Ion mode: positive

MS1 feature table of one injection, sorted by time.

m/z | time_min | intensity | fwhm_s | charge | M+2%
128.953 | 11.78 | 2.7e1 | 4 | - | -
117.961 | 11.78 | 6.2e0 | 4 | - | -
146.980 | 11.79 | 9.1e0 | 4 | - | -
155.965 | 11.79 | 9.1e0 | 4 | - | -
243.892 | 11.80 | 1.7e1 | 4 | - | -
313.896 | 11.80 | 1.2e1 | 3 | - | -
126.977 | 11.80 | 1.1e1 | 3 | - | -
101.067 | 11.80 | 1.9e1 | 3 | - | -
110.525 | 11.80 | 1.2e1 | 4 | - | -
200.992 | 11.80 | 1.1e1 | 4 | - | -
102.504 | 11.80 | 8.7e0 | 4 | - | -
112.518 | 11.82 | 3.0e1 | 5 | - | -
100.009 | 11.83 | 1.7e1 | 8 | - | -
101.012 | 11.83 | 7.7e0 | 4 | - | -
101.503 | 11.85 | 8.2e0 | 4 | - | -
113.978 | 11.86 | 2.2e1 | 5 | - | -
130.972 | 11.86 | 4.0e1 | 6 | - | -
148.958 | 11.86 | 7.1e0 | 6 | - | -
117.956 | 11.87 | 6.1e0 | 4 | - | -
224.994 | 11.88 | 1.2e1 | 6 | - | -
147.965 | 11.88 | 1.1e1 | 4 | - | -
241.889 | 11.89 | 3.7e1 | 4 | - | -
109.019 | 11.89 | 6.1e0 | 5 | - | -
108.019 | 11.90 | 6.1e0 | 5 | - | -
100.511 | 11.91 | 4.6e1 | 18 | - | -
156.973 | 11.91 | 1.9e1 | 4 | - | -
282.914 | 11.91 | 1.6e1 | 3 | - | -
169.966 | 11.91 | 9.2e0 | 3 | - | -
313.239 | 11.92 | 7.6e1 | 5 | - | -
445.309 | 11.92 | 7.6e1 | 4 | - | -
154.976 | 11.94 | 5.1e1 | 4 | - | -
110.520 | 11.94 | 1.3e1 | 4 | - | -
528.425 | 11.94 | 1.0e1 | 4 | - | -
287.918 | 11.94 | 9.1e0 | 5 | - | -
141.964 | 11.95 | 8.6e1 | 5 | - | -
415.311 | 11.95 | 2.9e1 | 3 | - | -
423.337 | 11.95 | 1.8e1 | 5 | - | -
489.323 | 11.97 | 4.3e1 | 4 | - | -
113.968 | 11.97 | 4.2e1 | 10 | - | -
126.982 | 11.97 | 1.4e1 | 4 | - | -
139.028 | 11.97 | 1.3e1 | 4 | - | -
111.524 | 11.97 | 6.0e1 | 14 | - | -
178.985 | 11.97 | 8.1e0 | 5 | - | -
284.896 | 11.98 | 1.3e1 | 6 | - | -
100.512 | 11.99 | 5.1e1 | 6 | - | -
101.077 | 11.99 | 2.0e1 | 6 | - | -
114.011 | 12.00 | 5.1e0 | 8 | - | -
156.988 | 12.01 | 2.3e1 | 4 | - | -
283.228 | 12.02 | 1.1e1 | 5 | - | -
110.020 | 12.03 | 7.7e1 | 29 | - | -
166.978 | 12.03 | 9.9e0 | 3 | - | -
190.977 | 12.03 | 8.1e0 | 4 | - | -
489.334 | 12.05 | 3.7e1 | 3 | - | -
371.268 | 12.05 | 3.3e1 | 3 | - | -
113.016 | 12.07 | 3.8e1 | 10 | - | -
143.962 | 12.09 | 5.6e1 | 18 | - | -
496.344 | 12.10 | 4.3e1 | 4 | - | -
140.998 | 12.10 | 3.6e1 | 5 | - | -
241.889 | 12.11 | 5.1e1 | 19 | - | -
100.508 | 12.11 | 5.0e1 | 5 | - | -
258.880 | 12.11 | 1.5e1 | 4 | - | -
245.921 | 12.11 | 5.1e0 | 4 | - | -
100.511 | 12.12 | 6.4e1 | 6 | - | -
112.520 | 12.12 | 3.9e1 | 12 | - | -
108.970 | 12.13 | 8.1e0 | 6 | - | -
140.952 | 12.14 | 2.5e1 | 3 | - | -
124.961 | 12.15 | 1.4e1 | 5 | - | -
139.991 | 12.16 | 4.2e1 | 7 | - | -
313.238 | 12.17 | 6.6e1 | 13 | - | -
102.037 | 12.17 | 1.1e1 | 4 | - | -
239.900 | 12.19 | 8.1e0 | 4 | - | -
125.968 | 12.20 | 1.5e1 | 3 | - | -
114.016 | 12.20 | 1.1e1 | 6 | - | -
140.955 | 12.21 | 2.7e1 | 4 | - | -
335.270 | 12.21 | 2.4e1 | 5 | - | -
110.021 | 12.22 | 7.7e1 | 4 | - | -
110.519 | 12.22 | 1.3e1 | 4 | - | -
410.390 | 12.24 | 7.1e0 | 5 | - | -
112.956 | 12.24 | 5.0e0 | 6 | - | -
100.015 | 12.25 | 1.4e1 | 4 | - | -
496.327 | 12.26 | 3.0e1 | 4 | - | -
415.318 | 12.26 | 3.0e1 | 5 | - | -
156.965 | 12.27 | 1.1e1 | 4 | - | -
111.522 | 12.29 | 6.2e1 | 17 | - | -
459.311 | 12.29 | 1.0e1 | 4 | - | -
300.899 | 12.29 | 9.1e0 | 5 | - | -
110.020 | 12.30 | 7.5e1 | 10 | - | -
172.982 | 12.30 | 1.9e1 | 6 | - | -
149.947 | 12.30 | 1.8e1 | 7 | - | -
139.991 | 12.32 | 4.6e1 | 7 | - | -
496.344 | 12.34 | 5.1e1 | 3 | - | -
102.038 | 12.34 | 6.8e0 | 4 | - | -
113.968 | 12.35 | 3.2e1 | 6 | - | -
140.952 | 12.35 | 2.5e1 | 9 | - | -
128.957 | 12.35 | 1.6e1 | 4 | - | -
151.976 | 12.35 | 1.4e1 | 5 | - | -
101.509 | 12.36 | 9.1e0 | 9 | - | -
101.074 | 12.37 | 3.1e1 | 6 | - | -
155.971 | 12.37 | 1.4e1 | 4 | - | -
102.517 | 12.38 | 8.1e0 | 5 | - | -
100.511 | 12.39 | 5.9e1 | 20 | - | -
112.518 | 12.39 | 3.4e1 | 5 | - | -
125.962 | 12.39 | 1.3e1 | 3 | - | -
139.018 | 12.39 | 1.0e1 | 5 | - | -
169.980 | 12.40 | 1.0e1 | 3 | - | -
124.960 | 12.41 | 1.2e1 | 4 | - | -
100.006 | 12.41 | 1.1e1 | 4 | - | -
108.971 | 12.41 | 6.1e0 | 10 | - | -
141.959 | 12.41 | 7.6e1 | 7 | - | -
195.997 | 12.45 | 3.3e1 | 8 | - | -
112.966 | 12.45 | 1.1e1 | 4 | - | -
143.963 | 12.46 | 5.3e1 | 5 | - | -
171.994 | 12.46 | 1.0e1 | 3 | - | -
110.519 | 12.46 | 1.4e1 | 6 | - | -
110.019 | 12.47 | 7.9e1 | 7 | - | -
101.070 | 12.47 | 2.3e1 | 3 | - | -
102.034 | 12.47 | 1.4e1 | 4 | - | -
153.961 | 12.48 | 1.8e1 | 4 | - | -
100.011 | 12.49 | 2.1e1 | 4 | - | -
139.991 | 12.50 | 5.5e1 | 5 | - | -
301.129 | 12.50 | 1.7e1 | 5 | - | -
149.027 | 12.50 | 1.4e1 | 4 | - | -
113.969 | 12.51 | 3.7e1 | 4 | - | -
137.965 | 12.51 | 1.2e1 | 5 | - | -
114.021 | 12.52 | 9.1e0 | 5 | - | -
124.968 | 12.54 | 1.3e1 | 4 | - | -
151.996 | 12.54 | 9.0e0 | 4 | - | -
113.016 | 12.55 | 4.2e1 | 13 | - | -
168.000 | 12.55 | 7.1e0 | 4 | - | -
165.986 | 12.56 | 4.3e1 | 5 | - | -
112.520 | 12.56 | 3.8e1 | 5 | - | -
286.932 | 12.56 | 1.0e1 | 4 | - | -
110.021 | 12.57 | 8.5e1 | 9 | - | -
223.987 | 12.57 | 7.5e1 | 6 | - | -
139.986 | 12.57 | 4.0e1 | 5 | - | -
140.956 | 12.57 | 3.4e1 | 5 | - | -
195.991 | 12.57 | 2.8e1 | 4 | - | -
100.014 | 12.58 | 1.8e1 | 9 | - | -
113.020 | 12.60 | 4.6e1 | 5 | - | -
225.001 | 12.60 | 2.3e1 | 5 | - | -
149.991 | 12.61 | 1.6e1 | 4 | - | -
143.961 | 12.63 | 6.0e1 | 15 | - | -
313.213 | 12.63 | 5.8e0 | 3 | - | -
241.887 | 12.63 | 3.5e1 | 5 | - | -
110.519 | 12.63 | 8.1e0 | 3 | - | -
153.013 | 12.63 | 6.7e0 | 6 | - | -
128.971 | 12.64 | 7.1e0 | 5 | - | -
128.951 | 12.65 | 1.8e1 | 4 | - | -
159.969 | 12.66 | 1.7e1 | 5 | - | -
137.982 | 12.67 | 1.0e1 | 4 | - | -
112.517 | 12.68 | 4.4e1 | 9 | - | -
301.143 | 12.68 | 2.4e1 | 6 | - | -
185.997 | 12.68 | 1.6e1 | 3 | - | -
158.003 | 12.68 | 1.3e1 | 4 | - | -
139.019 | 12.68 | 9.6e0 | 4 | - | -
113.963 | 12.70 | 3.2e1 | 9 | - | -
144.986 | 12.70 | 1.7e1 | 5 | - | -
113.018 | 12.71 | 3.6e1 | 5 | - | -
149.032 | 12.71 | 5.9e0 | 5 | - | -
102.008 | 12.71 | 5.1e0 | 4 | - | -
125.962 | 12.72 | 1.6e1 | 2 | - | -
114.019 | 12.72 | 1.4e1 | 5 | - | -
119.011 | 12.72 | 9.6e0 | 8 | - | -
147.975 | 12.72 | 6.1e0 | 3 | - | -
195.997 | 12.73 | 4.4e1 | 7 | - | -
101.508 | 12.73 | 1.2e1 | 5 | - | -
100.510 | 12.74 | 7.0e1 | 54 | - | -
128.958 | 12.74 | 1.8e1 | 4 | - | -
115.970 | 12.74 | 1.6e1 | 2 | - | -
110.018 | 12.74 | 6.6e1 | 8 | - | -
140.953 | 12.74 | 3.3e1 | 5 | - | -
100.514 | 12.75 | 5.4e1 | 5 | - | -
102.035 | 12.75 | 1.2e1 | 5 | - | -
174.958 | 12.75 | 9.8e0 | 5 | - | -
113.012 | 12.76 | 2.7e1 | 4 | - | -
153.978 | 12.78 | 2.4e1 | 4 | - | -
101.008 | 12.78 | 9.1e0 | 7 | - | -
125.965 | 12.79 | 1.5e1 | 3 | - | -
110.022 | 12.79 | 7.9e1 | 5 | - | -
111.523 | 12.79 | 7.3e1 | 36 | - | -
139.027 | 12.79 | 1.6e1 | 4 | - | -
429.321 | 12.80 | 4.2e1 | 4 | - | -
147.962 | 12.80 | 1.1e1 | 5 | - | -
141.959 | 12.81 | 8.1e1 | 8 | - | -
241.891 | 12.82 | 4.4e1 | 7 | - | -
169.981 | 12.83 | 1.4e1 | 6 | - | -
145.955 | 12.85 | 2.7e1 | 5 | - | -
128.953 | 12.85 | 1.4e1 | 7 | - | -
112.516 | 12.85 | 4.4e1 | 5 | - | -
140.949 | 12.86 | 3.0e1 | 5 | - | -
102.032 | 12.87 | 1.1e1 | 6 | - | -
110.018 | 12.90 | 7.7e1 | 7 | - | -
101.076 | 12.90 | 2.8e1 | 8 | - | -
125.964 | 12.90 | 1.6e1 | 4 | - | -
137.967 | 12.90 | 1.5e1 | 6 | - | -
873.532 | 12.90 | 8.1e0 | 6 | - | -
129.056 | 12.90 | 7.1e0 | 4 | - | -
274.900 | 12.91 | 9.7e0 | 6 | - | -
153.969 | 12.92 | 1.9e1 | 6 | - | -
113.017 | 12.93 | 4.9e1 | 10 | - | -
